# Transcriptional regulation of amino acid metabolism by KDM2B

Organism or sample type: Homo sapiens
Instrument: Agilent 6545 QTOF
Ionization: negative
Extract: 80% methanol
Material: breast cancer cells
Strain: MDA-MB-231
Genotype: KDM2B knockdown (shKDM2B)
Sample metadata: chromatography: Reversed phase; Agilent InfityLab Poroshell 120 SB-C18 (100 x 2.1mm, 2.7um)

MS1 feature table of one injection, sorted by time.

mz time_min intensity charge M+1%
252.9896 12.34 4.8e4 - -
273.1711 12.35 7.9e4 1 15
489.0192 12.36 4.1e4 - -
229.1441 12.36 3.4e4 - -
356.9992 12.37 2.1e5 - -
271.1556 12.37 1.3e5 1 16
185.1176 12.37 3.5e4 - -
369.0349 12.38 1.5e5 - -
346.9952 12.38 1.4e5 - -
293.0501 12.38 9.4e4 - -
207.0460 12.38 5.0e4 - -
206.0497 12.39 5.1e4 - -
268.9855 12.41 1.0e5 - -
283.0008 12.41 9.0e4 - -
459.0275 12.41 6.5e4 - -
285.1707 12.41 4.9e4 - -
160.9756 12.42 5.0e4 - -
280.9832 12.43 1.4e5 1 7
288.9917 12.43 8.6e4 - -
365.0043 12.43 8.3e4 - -
543.0288 12.43 3.4e4 - -
573.0589 12.43 3.4e4 - -
209.0847 12.45 1.5e5 1 8
389.0052 12.45 1.3e5 - -
399.0259 12.45 1.0e5 - -
521.0439 12.45 4.0e4 - -
388.0297 12.45 3.4e4 - -
206.0165 12.45 5.4e4 - -
368.9994 12.47 1.4e5 - -
403.0018 12.47 1.3e5 - -
370.9945 12.47 1.3e5 - -
411.0466 12.47 7.2e4 - -
311.0128 12.47 5.9e4 - -
533.0267 12.47 4.3e4 - -
279.0534 12.47 6.2e4 - -
243.0056 12.47 4.5e4 - -
473.1924 12.48 1.8e5 - -
344.9958 12.48 1.0e5 - -
573.0198 12.48 3.5e4 - -
417.2141 12.50 1.3e5 - -
213.1494 12.50 9.9e4 - -
287.1506 12.50 5.1e4 - -
240.9901 12.51 1.7e5 - -
238.0716 12.51 7.0e4 - -
193.0299 12.51 6.5e4 - -
161.0445 12.51 5.7e4 - -
180.9879 12.52 6.1e4 - -
276.1815 12.52 4.1e4 - -
543.0471 12.52 3.9e4 - -
416.0605 12.52 3.7e4 - -
435.9572 12.52 3.4e4 - -
244.9850 12.53 5.6e4 - -
453.0156 12.54 1.8e5 1 13
281.1429 12.54 8.8e4 1 14
186.9978 12.54 6.2e4 - -
253.0101 12.54 3.9e4 - -
561.0195 12.54 3.7e4 - -
403.0018 12.55 1.3e5 - -
351.1568 12.55 9.1e4 1 20
269.1393 12.55 8.4e4 1 15
305.1506 12.55 5.1e4 - -
402.0452 12.55 4.8e4 - -
474.1970 12.55 4.6e4 - -
401.0047 12.56 1.7e5 - -
199.1331 12.56 1.3e5 1 12
399.0089 12.56 1.0e5 - -
329.0040 12.56 9.3e4 - -
543.0114 12.56 4.4e4 - -
231.1599 12.56 3.5e4 - -
553.0136 12.56 3.3e4 - -
360.9942 12.57 1.4e5 - -
370.9946 12.57 1.0e5 - -
297.1346 12.57 4.4e4 - -
379.0011 12.59 1.9e5 1 11
353.0042 12.59 1.5e5 - -
321.0571 12.59 1.3e5 - -
429.0364 12.59 1.2e5 - -
288.9917 12.59 9.0e4 - -
331.0465 12.59 7.7e4 - -
438.0265 12.59 4.0e4 - -
551.0166 12.59 3.8e4 - -
332.9983 12.60 1.2e5 - -
397.0111 12.60 9.9e4 - -
289.0084 12.60 8.5e4 - -
521.0437 12.60 4.7e4 - -
252.9895 12.60 4.1e4 - -
565.0325 12.60 4.1e4 - -
418.2165 12.60 3.8e4 - -
311.1324 12.61 5.9e4 - -
512.2696 12.63 4.7e4 - -
206.0497 12.65 5.8e4 - -
347.2437 12.65 5.2e4 - -
286.2022 12.65 3.8e4 - -
338.9886 12.66 1.8e5 - -
371.0150 12.66 1.2e5 - -
871.4963 12.66 1.1e5 1 51
464.1867 12.66 5.9e4 - -
309.1018 12.66 4.9e4 - -
489.0007 12.66 4.2e4 - -
374.9901 12.67 1.7e5 - -
320.9984 12.67 1.4e5 - -
406.9963 12.67 1.1e5 - -
344.9795 12.67 1.1e5 - -
397.0300 12.67 9.7e4 - -
477.0378 12.67 8.9e4 - -
281.0457 12.67 8.2e4 - -
312.9909 12.67 7.8e4 - -
201.1126 12.67 7.2e4 - -
553.0517 12.67 3.8e4 - -
419.0327 12.68 2.1e5 - -
385.0115 12.68 1.4e5 - -
369.0349 12.68 1.4e5 - -
403.0211 12.68 1.0e5 1 13
533.0067 12.68 6.1e4 - -
310.9943 12.68 5.7e4 - -
393.0179 12.69 9.9e4 - -
279.0061 12.69 7.6e4 - -
259.1550 12.69 7.3e4 1 14
268.9854 12.69 5.1e4 - -
521.0080 12.69 4.7e4 - -
201.1491 12.72 8.8e4 - -
403.2344 12.72 3.5e4 - -
206.0166 12.73 5.7e4 - -
293.0033 12.73 5.3e4 - -
272.1866 12.75 8.8e4 - -
303.1817 12.75 5.4e4 - -
863.4324 12.76 3.8e4 1 48
376.9853 12.77 1.6e5 - -
209.1540 12.77 9.7e4 - -
331.0008 12.77 8.4e4 - -
298.9939 12.78 1.3e5 - -
244.9850 12.78 5.7e4 - -
523.0593 12.78 4.7e4 - -
521.0437 12.78 4.5e4 1 32
325.0092 12.79 1.4e5 - -
481.0131 12.79 1.3e5 - -
244.0016 12.79 4.3e4 - -
549.0370 12.79 3.9e4 - -
553.0522 12.79 3.7e4 - -
569.0454 12.79 3.3e4 - -
593.0271 12.79 3.3e4 - -
506.1787 12.81 4.2e4 - -
271.1915 12.81 3.6e4 - -
573.0193 12.84 5.3e4 - -
285.1707 12.84 4.8e4 - -
199.0163 12.85 5.9e4 - -
297.1469 12.86 6.8e4 - -
269.0020 12.86 5.0e4 - -
229.0087 12.86 4.7e4 - -
287.1506 12.86 4.6e4 - -
451.0388 12.87 2.1e5 - -
356.9983 12.87 1.5e5 - -
495.0284 12.87 1.3e5 1 20
527.0345 12.87 9.7e4 - -
499.0037 12.87 9.4e4 - -
559.0405 12.87 9.1e4 - -
493.0494 12.87 8.7e4 - -
399.2026 12.87 6.1e4 - -
498.1710 12.87 4.4e4 - -
587.0363 12.87 4.3e4 - -
583.0233 12.87 4.1e4 - -
465.0180 12.88 1.9e5 - -
447.0271 12.88 1.6e5 - -
300.1348 12.88 1.2e5 - -
445.0119 12.88 1.1e5 - -
485.0256 12.88 9.2e4 1 23
459.0276 12.88 8.7e4 - -
327.0067 12.88 8.0e4 - -
372.1341 12.88 7.5e4 - -
197.8074 12.88 5.0e4 - -
195.8101 12.88 3.9e4 - -
211.1331 12.88 3.5e4 - -
485.3600 12.89 2.3e5 1 33
370.9947 12.89 1.4e5 - -
317.0028 12.89 1.1e5 - -
339.0070 12.89 1.0e5 - -
348.2007 12.89 9.5e4 - -
318.0677 12.89 8.7e4 - -
509.0438 12.89 7.3e4 - -
388.1064 12.89 6.3e4 - -
340.1533 12.89 5.5e4 - -
288.1819 12.89 5.3e4 - -
507.3412 12.89 5.1e4 - -
225.1489 12.89 4.9e4 - -
264.1582 12.89 4.5e4 - -
197.0026 12.89 3.9e4 - -
615.0292 12.89 3.8e4 - -
378.1513 12.89 3.5e4 - -
265.0325 12.91 1.3e5 - -
427.0205 12.91 1.0e5 - -
867.5078 12.91 4.1e4 - -
408.9919 12.92 2.0e5 - -
461.0442 12.92 9.8e4 - -
490.9962 12.92 6.6e4 - -
238.0370 12.92 3.7e4 - -
455.0148 12.92 2.8e5 - -
399.0259 12.92 1.1e5 - -
365.0045 12.92 9.5e4 - -
230.0539 12.92 9.3e4 - -
315.0074 12.92 8.0e4 - -
525.0202 12.92 6.5e4 - -
161.0444 12.92 5.6e4 - -
424.0111 12.92 5.1e4 - -
573.0191 12.92 4.5e4 - -
605.0262 12.92 4.3e4 - -
437.0231 12.94 2.9e5 - -
349.0107 12.94 8.0e4 - -
206.0498 12.94 6.9e4 - -
164.8350 12.94 6.9e4 - -
257.1760 12.94 5.0e4 - -
173.0270 12.94 1.5e5 - -
533.0071 12.94 8.2e4 - -
425.0251 12.94 8.1e4 - -
180.8987 12.94 5.5e4 - -
392.0047 12.94 4.1e4 - -
347.1973 12.96 1.4e5 - -
411.0078 12.96 1.1e5 - -
120.0442 12.96 4.6e4 - -
302.9871 12.96 8.5e4 - -
327.1277 12.96 3.5e4 - -
193.0993 12.97 2.0e5 - -
251.0537 12.99 7.6e4 - -
309.1711 13.01 7.1e4 - -
287.1863 13.01 4.9e4 - -
283.1915 13.01 4.3e4 - -
573.0572 13.01 4.2e4 - -
417.0176 13.02 1.6e5 - -
399.0073 13.02 1.1e5 - -
525.0564 13.02 6.7e4 - -
206.0498 13.02 6.5e4 - -
348.0601 13.02 4.2e4 - -
531.2459 13.02 4.0e4 - -
463.0037 13.03 9.0e4 - -
252.9897 13.03 6.6e4 - -
301.1659 13.04 1.5e5 1 18
250.9944 13.04 1.2e5 - -
549.0192 13.04 4.2e4 - -
368.9985 13.05 1.2e5 - -
299.1867 13.05 1.0e5 1 19
259.1916 13.05 4.5e4 - -
273.1711 13.06 2.1e5 1 15
363.0077 13.06 9.3e4 - -
304.2134 13.06 7.4e4 1 15
357.1752 13.06 4.1e4 - -
294.1837 13.06 3.6e4 - -
272.1868 13.07 4.0e4 - -
318.1459 13.10 1.1e5 - -
223.1338 13.10 9.4e4 1 16
180.9879 13.11 4.5e4 - -
96.9682 13.12 3.2e5 - -
431.2291 13.12 3.1e5 1 25
377.0039 13.12 9.1e4 1 17
555.0290 13.12 5.6e4 - -
524.2437 13.12 4.2e4 1 43
252.9901 13.12 3.6e4 - -
313.1483 13.14 6.3e4 - -
623.0563 13.14 4.0e4 - -
343.0002 13.15 1.5e5 - -
637.0332 13.15 3.6e4 - -
245.0018 13.15 8.8e4 - -
338.9886 13.16 1.4e5 - -
361.0102 13.16 1.3e5 1 13
545.0265 13.16 1.0e5 - -
531.0104 13.16 9.9e4 - -
344.9973 13.16 9.4e4 - -
288.0348 13.16 8.1e4 - -
573.0187 13.16 6.4e4 - -
224.9946 13.16 6.3e4 - -
487.0201 13.18 3.1e5 - -
440.9988 13.18 2.2e5 - -
483.0081 13.18 1.7e5 - -
515.0156 13.18 1.5e5 1 23
322.9934 13.18 1.5e5 - -
403.0019 13.18 1.4e5 - -
421.0116 13.18 1.3e5 - -
463.0226 13.18 1.3e5 - -
479.0334 13.18 1.3e5 - -
485.0256 13.18 1.2e5 - -
395.0148 13.18 9.6e4 1 13
577.0313 13.18 8.7e4 - -
539.0352 13.18 6.9e4 1 30
609.0401 13.18 6.8e4 - -
180.8987 13.18 5.8e4 - -
310.9944 13.18 4.7e4 - -
1170.7518 13.18 4.5e4 1 87
420.0363 13.18 3.5e4 - -
437.2401 13.19 1.9e5 1 32
397.0110 13.19 1.2e5 - -
472.2244 13.19 1.0e5 1 24
350.9886 13.19 9.2e4 - -
501.1885 13.19 8.8e4 - -
525.0186 13.19 7.3e4 - -
549.0372 13.19 6.6e4 - -
488.2377 13.19 4.9e4 - -
299.0127 13.19 4.6e4 - -
162.8380 13.20 2.2e5 - -
160.8411 13.20 2.1e5 - -
289.1777 13.20 3.9e4 - -
337.0094 13.21 1.5e5 1 12
413.0049 13.21 1.0e5 - -
457.0308 13.21 9.2e4 - -
493.0489 13.21 8.2e4 - -
575.0161 13.21 6.6e4 - -
366.1674 13.21 4.2e4 - -
242.9433 13.21 4.2e4 - -
456.0178 13.21 4.1e4 - -
359.2559 13.21 3.6e4 - -
469.0290 13.22 2.8e5 - -
433.0118 13.22 1.8e5 1 15
497.0245 13.22 1.6e5 1 17
513.0182 13.22 1.2e5 - -
255.1603 13.22 1.2e5 - -
376.9851 13.22 1.1e5 - -
511.0400 13.22 1.1e5 - -
477.0181 13.22 9.9e4 1 24
432.2319 13.22 8.8e4 - -
367.0011 13.22 8.8e4 - -
331.0464 13.22 7.6e4 - -
525.0563 13.22 7.2e4 - -
488.9994 13.22 6.9e4 - -
502.0392 13.22 3.9e4 - -
332.0421 13.23 1.1e5 - -
329.2337 13.23 4.4e4 - -
227.1648 13.23 3.9e4 - -
164.9264 13.25 6.8e4 - -
326.9888 13.25 6.6e4 - -
285.1705 13.27 1.2e5 1 18
443.0147 13.27 1.0e5 - -
268.9855 13.27 8.2e4 - -
161.0444 13.27 5.9e4 - -
244.9850 13.27 5.6e4 - -
187.0425 13.27 5.2e4 - -
571.0412 13.27 5.1e4 - -
271.1915 13.28 8.3e4 - -
425.0235 13.28 7.9e4 - -
283.1012 13.30 2.3e5 1 14
327.0067 13.30 6.1e4 - -
201.0219 13.30 4.7e4 - -
393.0632 13.31 1.9e5 1 25
264.9905 13.31 1.5e5 - -
431.0325 13.31 1.2e5 - -
481.0306 13.31 1.1e5 - -
470.0325 13.31 4.3e4 - -
471.0080 13.32 1.2e5 - -
541.0503 13.33 6.8e4 - -
520.0300 13.33 3.5e4 - -
435.0076 13.34 1.6e5 - -
458.9901 13.34 9.8e4 - -
623.0561 13.34 4.4e4 - -
355.0000 13.35 1.6e5 - -
449.0240 13.35 1.5e5 - -
396.9924 13.35 9.6e4 - -
358.0380 13.35 3.6e4 - -
348.0874 13.36 2.5e5 - -
501.0372 13.36 1.8e5 - -
301.1664 13.36 1.5e5 1 19
481.0131 13.36 1.2e5 - -
463.0032 13.36 8.9e4 - -
549.0375 13.36 5.2e4 - -
603.0481 13.36 4.6e4 - -
394.0935 13.37 4.5e4 - -
287.1864 13.37 4.2e4 - -
187.1331 13.38 2.2e5 - -
285.2071 13.38 1.0e5 1 21
461.0444 13.38 9.2e4 - -
531.0278 13.38 8.4e4 1 22
243.1603 13.39 2.0e5 1 15
144.9908 13.39 1.3e5 - -
329.1755 13.39 5.3e4 - -
311.0127 13.39 4.9e4 - -
473.0044 13.40 2.3e5 - -
266.1151 13.40 2.2e5 1 15
239.0596 13.40 8.3e4 - -
269.1394 13.40 6.7e4 - -
575.0555 13.40 6.1e4 - -
245.0018 13.40 6.0e4 - -
223.1338 13.40 5.8e4 - -
621.0404 13.40 4.3e4 - -
639.0298 13.40 3.6e4 - -
452.9986 13.42 1.1e5 - -
431.0326 13.42 1.1e5 - -
227.1283 13.42 5.0e4 - -
488.0234 13.42 4.4e4 - -
452.0420 13.42 3.4e4 - -
332.9983 13.43 8.4e4 - -
253.0103 13.43 3.4e4 - -
415.0021 13.44 1.2e5 - -
180.9880 13.44 5.8e4 - -
498.2908 13.44 4.4e4 - -
374.9898 13.45 1.3e5 - -
283.1916 13.45 6.2e4 - -
315.0075 13.45 5.8e4 - -
393.0163 13.46 8.2e4 - -
303.0566 13.47 9.4e4 - -
581.0050 13.47 5.6e4 - -
573.0190 13.47 4.6e4 - -
163.0387 13.48 5.2e4 - -
615.0105 13.48 5.2e4 - -
160.9756 13.48 5.0e4 - -
287.1506 13.48 4.4e4 - -
